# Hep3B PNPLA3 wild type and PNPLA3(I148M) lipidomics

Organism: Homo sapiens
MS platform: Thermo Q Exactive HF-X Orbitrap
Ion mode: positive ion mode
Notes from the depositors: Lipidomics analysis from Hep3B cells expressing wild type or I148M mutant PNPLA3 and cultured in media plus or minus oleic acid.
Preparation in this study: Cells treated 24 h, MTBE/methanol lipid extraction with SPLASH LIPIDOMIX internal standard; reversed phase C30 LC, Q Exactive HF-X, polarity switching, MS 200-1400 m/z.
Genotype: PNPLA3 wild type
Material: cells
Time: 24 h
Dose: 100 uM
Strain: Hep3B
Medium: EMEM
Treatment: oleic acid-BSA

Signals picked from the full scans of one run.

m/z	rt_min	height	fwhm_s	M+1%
773.6626	19.73	1.9e6	5	-
869.6882	19.73	1.8e6	13	-
946.7865	19.75	5.5e6	6	-
847.8523	19.75	3.9e6	11	-
1654.4139	19.75	3.7e6	13	123
829.7269	19.75	2.6e6	9	-
570.4574	19.75	2.1e6	340	-
211.6844	19.75	1.8e6	13	-
700.6061	19.75	1.6e6	43	-
540.4462	19.75	1.5e6	7	-
211.9406	19.75	1.5e6	11	-
846.3076	19.75	1.4e6	8	-
211.9357	19.75	1.3e6	11	-
339.2892	19.75	1.2e6	13	-
927.7407	19.76	4.8e6	5	61
1680.4300	19.76	3.6e6	11	-
889.8040	19.76	2.1e6	9	-
1725.4916	19.78	8.0e6	5	116
1751.5070	19.78	6.6e6	5	147
1777.5194	19.78	3.5e6	5	74
917.6997	19.78	2.9e6	5	-
623.5030	19.78	2.7e6	5	-
958.8763	19.78	1.2e6	6	-
867.6834	19.79	6.7e6	13	55
901.7257	19.79	4.8e6	5	67
1699.4752	19.79	4.3e6	6	132
1706.4448	19.79	2.1e6	7	107
1674.4660	19.79	1.4e6	5	-
664.4562	19.79	1.3e6	10	-
806.7211	19.79	1.3e6	8	-
218.1938	19.79	1.1e6	10	-
218.1887	19.79	1.1e6	16	-
1681.4344	19.81	3.6e6	10	60
1267.1615	19.81	2.3e6	5	85
914.8137	19.81	1.4e6	4	-
1250.1356	19.82	2.3e6	5	119
313.2735	19.82	8.3e5	5	-
1637.4600	19.84	3.0e6	5	90
579.5256	19.84	2.2e6	14	-
827.6536	19.84	1.8e6	5	-
1612.4468	19.84	1.6e6	4	-
552.5057	19.85	1.7e6	12	-
946.8412	19.85	1.5e6	5	-
866.2731	19.85	1.0e6	5	-
725.6876	19.87	1.2e6	11	-
584.4728	19.87	1.2e6	7	-
914.7761	19.88	6.7e6	5	73
783.7262	19.88	5.5e6	5	-
893.6991	19.88	5.0e6	8	50
929.7979	19.88	3.9e6	10	-
724.6042	19.88	1.8e6	28	-
880.3539	19.88	1.7e6	8	-
865.2832	19.88	1.7e6	8	-
1733.4683	19.88	1.7e6	6	-
730.6577	19.88	7.6e5	7	-
1754.5247	19.90	4.6e6	6	-
888.7603	19.90	4.3e6	4	61
954.8116	19.90	3.9e6	7	80
919.7133	19.90	3.6e6	5	71
920.8260	19.90	1.7e6	5	-
1756.5339	19.90	1.0e6	6	-
599.5029	19.91	5.5e6	6	-
665.6548	19.91	3.9e6	166	-
1424.0395	19.91	2.6e6	14	60
855.7439	19.91	2.4e6	13	52
556.4417	19.91	1.3e6	18	-
438.3787	19.91	1.3e6	24	-
419.3151	19.91	1.1e6	16	-
969.7303	19.93	6.2e6	5	61
1829.5513	19.93	4.7e6	6	100
1777.5210	19.93	3.7e6	7	102
600.5065	19.93	3.5e6	5	-
957.3963	19.93	2.9e6	3	-
990.8448	19.93	2.4e6	4	-
989.8308	19.93	2.1e6	7	-
882.7629	19.93	2.1e6	5	-
702.5355	19.93	8.0e5	12	-
1803.5364	19.94	5.6e6	7	131
649.5185	19.94	4.9e6	5	67
1004.8269	19.94	4.8e6	5	87
1879.5695	19.94	3.9e6	3	119
237.2024	19.94	1.4e6	3	-
237.4470	19.94	1.3e6	3	-
1765.5225	19.96	5.9e6	5	168
1792.5393	19.96	4.8e6	4	60
1853.5528	19.96	4.2e6	3	155
872.8473	19.96	2.9e6	12	-
1791.5395	19.96	2.7e6	5	-
905.7515	19.96	2.6e6	13	83
964.8248	19.96	2.3e6	8	-
932.7767	19.96	2.2e6	3	-
729.6568	19.96	2.1e6	12	-
1692.5017	19.96	2.0e6	9	-
237.1958	19.96	1.3e6	6	-
931.0315	19.96	1.2e6	4	-
918.8057	19.96	1.0e6	10	-
1739.5093	19.97	7.1e6	5	112
589.5185	19.97	6.8e6	6	46
1449.0505	19.97	5.2e6	13	-
1689.4888	19.97	4.9e6	9	135
943.7149	19.97	4.8e6	5	49
509.4561	19.97	3.7e6	6	-
1705.5102	19.97	1.7e6	12	-
874.7252	19.97	1.2e6	5	-
512.4150	19.97	9.3e5	8	-
1651.4741	19.99	5.0e6	5	137
813.6931	19.99	4.8e6	8	57
1625.4583	19.99	4.2e6	5	115
1713.4934	19.99	3.8e6	3	125
978.8128	19.99	3.5e6	7	83
623.5034	19.99	2.1e6	4	60
384.3257	19.99	1.3e6	26	-
600.4681	19.99	1.0e6	17	-
669.6263	19.99	9.9e5	18	-
1475.0667	20.00	7.5e6	14	91
561.4873	20.00	7.4e6	8	45
1678.4929	20.00	5.2e6	7	54
890.7788	20.00	4.4e6	11	60
1663.4752	20.00	3.6e6	8	138
901.7254	20.00	2.4e6	5	-
538.4912	20.00	1.6e6	5	-
1720.4587	20.00	1.2e6	7	-
1026.8480	20.02	7.7e6	5	77
1450.0571	20.02	4.1e6	14	65
916.7922	20.02	3.6e6	14	84
1423.0367	20.02	3.2e6	13	-
962.8158	20.02	3.1e6	11	84
537.4874	20.02	2.6e6	5	-
526.4312	20.02	2.2e6	346	-
881.6984	20.02	2.2e6	11	84
855.6835	20.02	2.0e6	10	70
552.5060	20.02	1.6e6	6	-
1746.4749	20.02	1.4e6	8	-
1447.0365	20.02	1.4e6	4	-
787.6776	20.02	1.3e6	5	-
841.8461	20.02	1.0e6	5	-
865.7256	20.03	7.2e6	10	55
851.7095	20.03	4.7e6	6	-
665.5981	20.03	4.4e6	125	-
942.8100	20.03	2.0e6	5	58
759.6722	20.03	1.7e6	18	46
867.6831	20.03	1.4e6	5	-
964.9094	20.03	1.3e6	16	-
602.5221	20.03	1.3e6	5	-
548.4750	20.03	1.1e6	5	-
628.4988	20.03	1.1e6	18	-
903.7841	20.03	9.8e5	4	-
891.7402	20.05	3.8e6	8	68
1743.5276	20.05	2.1e6	14	-
587.5029	20.05	1.7e6	6	-
760.5828	20.05	1.7e6	26	54
868.6876	20.05	1.4e6	4	-
680.4798	20.05	8.1e5	5	-
682.6536	20.06	7.0e6	238	-
1477.0741	20.06	3.0e6	16	-
704.6286	20.06	1.3e6	22	-
730.6594	20.06	1.2e6	5	-
723.6008	20.08	3.5e6	9	-
725.6869	20.08	1.4e6	7	-
732.5494	20.08	9.3e5	6	-
984.8769	20.09	6.9e6	126	-
1006.8422	20.09	4.2e6	7	-
1768.5379	20.09	3.3e6	13	74
684.6115	20.09	2.3e6	150	-
679.5661	20.09	2.2e6	5	-
1794.5533	20.09	2.0e6	7	91
482.4048	20.09	1.7e6	23	-
719.6480	20.09	1.6e6	25	-
217.1045	20.09	8.6e5	6	-
971.7460	20.11	3.1e6	6	55
1836.5254	20.11	2.2e6	4	171
934.0929	20.11	2.0e6	5	-
917.6237	20.11	1.8e6	5	-
658.5955	20.11	1.8e6	20	-
717.6137	20.11	1.2e6	7	-
664.4572	20.11	1.2e6	12	-
907.7744	20.12	5.4e6	6	58
966.8440	20.12	4.1e6	5	72
231.1958	20.12	2.3e6	5	-
231.2025	20.12	1.7e6	6	-
1779.5374	20.14	6.0e6	3	120
651.5343	20.14	5.9e6	4	50
933.7875	20.14	2.5e6	4	75
1884.6012	20.14	2.5e6	5	-
965.8282	20.14	2.3e6	5	-
1811.5111	20.14	2.1e6	5	-
231.4470	20.14	1.9e6	5	-
231.4534	20.14	1.5e6	5	-
224.6923	20.14	1.5e6	3	-
796.7371	20.15	5.9e6	3	-
881.7495	20.15	3.9e6	18	66
214.4125	20.15	3.9e6	5	-
599.5030	20.15	3.5e6	3	-
939.8118	20.15	2.3e6	6	-
702.6504	20.17	2.5e6	81	-
1711.4794	20.18	3.3e6	13	-
858.7599	20.21	3.2e6	9	-
218.9435	20.21	2.0e6	13	-
218.9484	20.21	2.0e6	6	-
849.6776	20.23	6.7e6	9	-
